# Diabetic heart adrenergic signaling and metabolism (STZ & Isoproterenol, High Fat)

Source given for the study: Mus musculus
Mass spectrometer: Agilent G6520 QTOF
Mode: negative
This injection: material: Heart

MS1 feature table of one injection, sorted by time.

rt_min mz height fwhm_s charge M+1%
10.11 326.032 5.9e2 11 - -
10.11 157.121 5.9e2 11 - -
10.11 1010.014 5.6e2 7 - -
10.13 285.098 9.8e2 59 - -
10.13 444.133 7.7e2 57 - -
10.13 515.281 6.2e2 9 - -
10.15 258.919 1.2e3 6 - -
10.15 691.973 6.3e2 52 - -
10.16 289.062 8.8e2 11 - -
10.16 330.977 6.1e2 12 - -
10.18 286.902 9.9e2 12 - -
10.18 198.956 9.2e2 26 - -
10.21 164.980 8.3e2 46 - -
10.25 258.922 9.4e2 4 - -
10.25 248.893 7.5e2 34 - -
10.25 209.071 5.9e2 13 - -
10.25 132.871 5.7e2 11 - -
10.26 233.047 1.0e3 6 - -
10.28 327.025 7.2e2 30 - -
10.31 162.960 8.5e2 29 - -
10.31 304.856 7.6e2 23 - -
10.31 173.960 5.6e2 28 - -
10.33 637.209 1.0e3 133 - -
10.33 306.854 5.6e2 21 - -
10.35 256.237 6.0e2 38 - -
10.36 176.904 6.7e2 8 - -
10.40 1010.001 7.2e2 48 - -
10.40 157.122 5.8e2 13 - -
10.40 233.924 5.6e2 14 - -
10.41 248.974 1.1e3 34 - -
10.41 238.885 9.0e2 32 - -
10.43 286.902 1.2e3 6 - -
10.43 138.943 9.2e2 43 - -
10.43 211.078 7.9e2 16 - -
10.43 289.065 7.9e2 22 - -
10.43 195.905 6.4e2 10 - -
10.45 136.933 1.0e3 12 - -
10.48 347.090 5.8e2 11 - -
10.50 228.932 8.0e2 42 - -
10.50 156.952 7.0e2 33 - -
10.50 275.108 6.4e2 11 - -
10.50 263.005 5.7e2 8 - -
10.50 173.957 5.6e2 30 - -
10.51 444.135 7.4e2 47 - -
10.51 164.977 6.4e2 14 - -
10.51 248.045 5.8e2 7 - -
10.53 240.882 7.1e2 34 - -
10.53 182.925 5.8e2 46 - -
10.58 176.986 1.1e3 8 - -
10.58 327.031 6.9e2 6 - -
10.60 421.228 7.4e2 31 - -
10.60 204.914 6.4e2 44 - -
10.60 196.905 6.4e2 12 - -
10.60 603.967 5.8e2 12 - -
10.61 134.973 6.9e2 38 - -
10.61 230.916 6.1e2 14 - -
10.63 637.212 7.5e2 7 1 51
10.63 294.902 6.2e2 18 - -
10.66 281.248 6.9e2 39 - -
10.70 347.088 7.8e2 20 - -
10.70 263.008 6.2e2 19 - -
10.71 233.043 1.1e3 37 - -
10.71 828.994 6.2e2 36 - -
10.73 174.060 8.7e2 62 - -
10.73 327.028 8.6e2 15 - -
10.73 176.896 7.8e2 31 - -
10.73 432.263 6.6e2 8 - -
10.73 437.089 6.3e2 11 - -
10.74 102.977 6.1e2 50 - -
10.79 199.808 9.1e2 15 - -
10.79 271.099 6.8e2 26 - -
10.79 329.093 6.7e2 22 - -
10.81 470.259 6.1e2 19 - -
10.83 199.805 8.5e2 36 - -
10.86 603.961 6.3e2 93 - -
10.86 503.267 5.8e2 15 - -
10.88 180.928 9.4e2 40 - -
10.88 487.282 7.9e2 47 - -
10.89 177.039 8.1e2 7 - -
10.89 367.243 8.0e2 60 - -
10.89 276.048 7.4e2 10 - -
10.89 271.104 6.6e2 17 - -
10.89 181.004 5.6e2 16 - -
10.91 204.911 6.3e2 6 - -
10.93 211.078 8.1e2 50 - -
10.93 638.206 5.9e2 19 - -
10.94 234.920 6.1e2 8 - -
10.96 275.107 6.7e2 40 - -
10.98 214.913 5.8e2 15 - -
10.99 691.980 5.8e2 12 - -
11.01 636.215 7.0e2 19 - -
11.01 461.276 6.4e2 29 - -
11.01 192.069 6.0e2 5 - -
11.03 196.905 6.8e2 20 - -
11.03 289.063 6.5e2 11 - -
11.03 177.036 6.2e2 7 - -
11.06 433.294 8.8e2 24 - -
11.06 470.253 6.6e2 15 - -
11.06 276.053 6.3e2 9 - -
11.06 416.267 5.9e2 9 - -
11.08 316.058 6.2e2 11 - -
11.09 391.287 1.1e3 47 - -
11.09 146.028 6.2e2 69 - -
11.09 204.913 6.0e2 7 - -
11.11 208.071 7.8e2 32 - -
11.11 256.853 6.4e2 11 - -
11.11 661.367 6.1e2 19 - -
11.13 331.272 9.1e2 7 - -
11.13 116.929 8.9e2 23 - -
11.13 521.109 5.8e2 53 - -
11.14 489.279 8.3e2 42 - -
11.14 388.137 6.4e2 13 - -
11.14 263.006 5.9e2 48 - -
11.14 361.184 5.6e2 11 - -
11.16 198.957 8.1e2 53 - -
11.19 120.039 6.4e2 9 - -
11.21 444.133 9.1e2 38 - -
11.21 447.269 5.7e2 5 - -
11.23 470.256 9.4e2 32 - -
11.23 196.906 7.0e2 20 - -
11.26 176.984 1.2e3 59 - -
11.26 331.267 7.2e2 40 - -
11.28 138.942 7.6e2 65 - -
11.28 347.093 7.1e2 26 - -
11.28 257.820 5.9e2 18 - -
11.29 261.056 6.6e2 25 - -
11.31 433.292 8.7e2 9 - -
11.31 367.246 7.2e2 62 - -
11.33 192.070 6.4e2 12 - -
11.34 176.898 1.1e3 18 - -
11.34 388.132 7.7e2 14 - -
11.34 196.902 7.4e2 11 - -
11.34 407.282 6.1e2 20 - -
11.36 416.268 5.7e2 12 - -
11.38 327.028 1.0e3 29 - -
11.39 120.038 7.8e2 129 - -
11.39 288.069 6.9e2 16 - -
11.41 174.059 7.8e2 9 - -
11.41 248.050 7.8e2 16 - -
11.41 673.483 5.9e2 24 - -
11.42 276.050 1.0e3 25 - -
11.42 233.045 9.3e2 24 - -
11.42 219.848 6.9e2 9 - -
11.42 102.976 6.5e2 24 - -
11.44 248.044 6.8e2 16 - -
11.47 529.281 5.9e2 23 - -
11.49 329.094 7.5e2 96 - -
11.49 246.901 6.1e2 25 - -
11.51 447.267 6.5e2 9 - -
11.51 486.250 5.9e2 30 - -
11.52 519.113 8.5e2 102 - -
11.52 711.941 7.8e2 113 - -
11.52 177.037 5.7e2 17 - -
11.57 327.030 1.0e3 19 - -
11.57 388.138 7.5e2 14 - -
11.57 389.121 6.0e2 19 - -
11.59 636.208 7.0e2 13 - -
11.59 275.055 6.3e2 14 - -
11.61 327.024 1.0e3 9 - -
11.61 248.972 9.2e2 46 - -
11.61 339.033 9.1e2 36 - -
11.61 488.268 6.1e2 7 - -
11.62 285.102 7.0e2 11 - -
11.62 331.104 5.8e2 6 - -
11.64 176.898 1.0e3 7 - -
11.64 272.885 8.4e2 59 - -
11.64 275.105 7.2e2 23 - -
11.64 173.957 6.3e2 26 - -
11.64 317.099 6.2e2 15 - -
11.66 415.177 5.6e2 23 - -
11.66 326.031 5.6e2 13 - -
11.67 636.218 6.9e2 14 - -
11.67 472.250 6.4e2 12 - -
11.69 316.064 6.1e2 17 - -
11.71 195.032 6.7e2 51 - -
11.71 388.132 6.6e2 13 - -
11.71 635.357 6.5e2 53 - -
11.72 339.038 8.9e2 14 - -
11.74 261.058 6.6e2 33 - -
11.74 503.275 5.6e2 23 - -
11.76 327.026 1.2e3 54 - -
11.76 176.899 9.3e2 17 - -
11.76 276.054 8.0e2 5 - -
11.76 444.133 6.9e2 22 - -
11.77 176.983 9.1e2 17 - -
11.77 336.903 5.9e2 13 - -
11.79 470.257 1.0e3 24 - -
11.79 255.825 7.3e2 11 - -
11.81 503.267 7.7e2 9 - -
11.81 233.044 6.6e2 10 - -
11.81 449.291 6.0e2 24 - -
11.81 486.247 6.0e2 11 - -
11.82 515.287 6.4e2 17 - -
11.82 691.974 5.9e2 70 - -
11.86 603.961 7.4e2 62 - -
11.86 473.285 6.0e2 15 - -
11.86 416.269 5.8e2 29 - -
11.87 636.210 7.1e2 13 - -
11.87 289.064 6.1e2 11 - -
11.87 531.282 5.7e2 15 - -
11.91 331.103 7.3e2 20 - -
11.92 173.959 7.4e2 26 - -
11.92 445.217 5.9e2 10 - -
11.94 232.995 8.7e2 14 - -
11.94 98.953 5.8e2 24 - -
11.96 116.072 6.0e2 41 - -
11.96 361.192 5.9e2 40 - -
11.97 287.915 9.6e2 9 - -
11.99 209.936 6.7e2 37 - -
11.99 432.267 6.7e2 10 - -
11.99 449.287 6.7e2 25 - -
11.99 292.896 6.7e2 9 - -
12.01 176.896 1.0e3 28 - -
12.02 331.270 7.0e2 16 - -
12.04 193.053 6.0e2 9 - -
12.04 134.971 5.9e2 22 - -
12.05 449.292 6.3e2 11 - -
12.05 636.219 6.2e2 7 - -
12.05 285.097 6.1e2 8 - -
12.05 156.951 5.8e2 16 - -
12.09 211.079 6.4e2 21 - -
12.09 463.273 5.8e2 8 - -
12.09 364.890 5.6e2 29 - -
12.10 405.157 1.2e3 56 - -
12.10 195.908 9.4e2 18 - -
12.10 388.133 8.2e2 29 - -
12.10 470.253 7.9e2 25 - -
12.10 257.819 6.7e2 19 - -
12.12 339.035 1.0e3 56 - -
12.12 489.281 1.0e3 38 - -
12.14 488.266 6.7e2 8 - -
12.14 297.822 6.0e2 26 - -
12.15 199.805 1.2e3 117 - -
12.15 673.365 8.2e2 40 - -
12.19 486.250 6.4e2 26 - -
12.19 475.298 5.6e2 6 - -
12.20 416.266 8.3e2 8 - -
12.20 250.978 6.2e2 8 - -
12.20 168.836 5.8e2 21 - -
12.20 390.250 5.6e2 25 - -
12.22 102.978 5.9e2 9 - -
12.22 299.823 5.6e2 10 - -
12.24 255.824 7.7e2 47 - -
12.24 515.280 6.9e2 21 - -
12.25 637.211 7.7e2 57 - -
12.25 271.100 6.8e2 20 - -
12.25 967.003 5.8e2 6 - -
12.27 347.096 8.7e2 6 - -
12.27 173.957 7.5e2 15 - -
12.27 472.246 5.8e2 8 - -
12.29 292.892 8.9e2 34 - -
12.30 447.273 9.4e2 63 - -
12.30 529.287 6.3e2 40 - -
12.32 192.071 6.3e2 40 - -
12.32 444.140 6.1e2 8 - -
12.32 636.212 5.7e2 40 - -
12.35 214.915 9.2e2 47 - -
12.35 489.284 8.8e2 18 - -
12.35 391.287 7.9e2 6 - -
12.37 198.958 9.6e2 34 - -
12.37 693.976 6.5e2 39 - -
12.39 248.973 1.1e3 53 - -
12.39 449.292 6.5e2 18 - -
12.40 503.275 1.1e3 44 - -
12.40 513.289 6.1e2 15 - -
12.40 316.063 6.0e2 16 - -
12.42 503.269 7.1e2 11 - -
12.42 391.282 6.7e2 15 - -
12.42 156.947 6.2e2 19 - -
12.42 637.356 6.0e2 6 - -
12.42 233.048 5.8e2 10 - -
12.42 198.896 5.7e2 20 - -
12.44 132.869 9.6e2 88 - -
12.45 176.983 9.5e2 41 - -
12.45 336.895 6.9e2 8 - -
12.45 297.825 6.3e2 24 - -
12.45 312.909 5.9e2 38 - -
12.45 472.247 5.7e2 29 - -
12.47 367.243 5.9e2 13 - -
12.47 285.102 5.8e2 16 - -
12.49 188.941 8.3e2 11 - -
12.49 211.080 7.8e2 14 - -
12.50 432.264 7.1e2 54 - -
12.50 326.029 6.8e2 12 - -
12.52 447.277 9.4e2 17 - -
12.52 257.820 7.9e2 12 - -
12.52 463.283 6.5e2 14 - -
12.52 416.269 6.0e2 10 - -
12.54 607.382 5.6e2 7 - -
12.57 488.272 8.3e2 11 - -
12.59 501.265 1.0e3 35 - -
12.59 470.256 8.2e2 39 - -
12.62 442.135 8.4e2 7 - -
12.62 513.294 6.3e2 12 - -
12.62 416.260 6.1e2 6 - -
12.62 289.908 6.1e2 19 - -
12.64 102.977 5.9e2 19 - -
12.65 515.287 8.5e2 18 - -
12.67 289.062 7.6e2 12 - -
12.67 312.905 6.3e2 9 - -
12.68 435.278 5.8e2 24 - -
12.68 448.273 5.6e2 13 - -
12.70 276.051 8.4e2 60 - -
12.70 208.068 5.6e2 8 - -
12.72 405.155 9.3e2 5 - -
12.72 174.061 8.9e2 41 - -
12.73 195.907 1.2e3 71 - -
12.73 447.272 1.1e3 26 - -
12.73 297.825 6.7e2 8 - -
12.73 192.912 6.5e2 11 - -
12.75 219.845 7.8e2 69 - -
12.75 209.937 5.7e2 13 - -
12.77 214.915 1.0e3 33 - -
12.77 404.232 5.6e2 8 - -
12.78 421.227 1.1e3 32 - -
12.78 310.899 7.6e2 16 - -
12.78 257.820 7.4e2 20 - -
12.80 176.898 1.2e3 21 - -
12.80 198.954 9.5e2 24 - -
12.80 327.025 9.2e2 38 - -
12.80 459.306 5.8e2 21 - -
12.82 388.133 5.8e2 19 - -
12.83 331.106 6.0e2 19 - -
12.85 1017.970 7.6e2 9 - -
12.85 275.105 7.1e2 18 - -
12.87 503.281 8.6e2 19 1 52
12.87 475.293 5.6e2 8 - -
12.88 517.276 7.0e2 32 - -
12.90 442.136 9.7e2 45 - -
12.90 347.090 8.0e2 28 - -
12.90 617.348 5.9e2 59 - -
12.90 458.222 5.7e2 15 - -
12.90 671.343 5.6e2 12 - -
12.90 304.168 5.6e2 26 - -
12.92 463.272 8.2e2 17 - -
12.92 116.073 6.7e2 30 - -
12.93 515.288 8.8e2 17 - -
12.93 390.245 6.6e2 7 - -
12.93 444.247 6.0e2 13 - -
12.95 434.296 6.8e2 13 - -
12.95 529.293 6.3e2 9 - -
12.95 488.280 5.9e2 8 - -
12.95 513.294 5.7e2 17 - -
12.98 435.281 6.5e2 10 - -
12.98 472.252 5.9e2 4 - -
13.03 991.959 7.4e2 12 - -
13.05 146.028 7.6e2 15 - -
13.07 174.059 1.1e3 50 - -
13.07 470.257 8.9e2 60 - -
13.07 271.101 5.8e2 7 - -
13.08 174.956 1.0e3 92 - -
13.08 463.276 7.8e2 12 - -
13.08 475.295 6.4e2 19 - -
13.10 486.253 7.2e2 15 - -
13.10 289.910 6.1e2 41 - -
13.12 501.272 7.6e2 8 - -
13.13 347.092 7.8e2 18 - -
13.13 172.833 6.7e2 43 - -
13.15 581.366 9.1e2 59 - -
13.15 170.833 8.0e2 46 - -
13.15 177.037 6.7e2 20 - -
13.17 447.276 1.2e3 5 - -
13.17 663.352 6.1e2 13 - -
13.17 299.821 5.7e2 22 - -
13.18 211.077 6.5e2 7 - -
13.18 156.944 6.1e2 11 - -
13.22 421.228 1.1e3 92 - -
13.22 116.966 1.0e3 6 - -
13.22 405.159 1.0e3 46 - -
13.25 198.955 1.1e3 53 - -
13.25 673.364 9.1e2 41 - -
13.25 444.232 6.8e2 10 - -
13.27 347.087 6.9e2 8 - -
13.27 176.982 6.2e2 23 - -
13.27 504.301 6.0e2 6 - -
13.27 513.287 5.9e2 22 - -
13.28 505.278 5.7e2 17 - -
13.32 288.068 6.2e2 21 - -
13.32 671.336 5.6e2 10 - -
13.33 517.275 6.8e2 8 - -
13.33 195.031 6.7e2 22 - -
13.35 219.847 7.9e2 21 - -
13.35 388.131 5.6e2 11 - -
13.36 488.284 9.0e2 22 - -
13.36 444.243 7.9e2 15 - -
13.36 176.984 6.6e2 20 - -
13.38 248.973 9.6e2 46 - -
13.38 329.097 6.2e2 21 - -
13.38 673.365 6.0e2 9 - -
13.40 473.278 8.5e2 36 - -
13.40 192.912 6.9e2 10 - -
13.40 462.275 6.6e2 25 - -
13.41 449.289 1.0e3 53 - -
13.41 404.232 7.3e2 22 - -
13.43 347.090 8.2e2 35 - -
13.43 275.103 7.5e2 18 - -
13.43 515.283 7.0e2 22 - -
13.43 273.884 6.6e2 47 - -
13.45 116.965 1.2e3 12 - -
13.45 327.022 9.8e2 15 - -
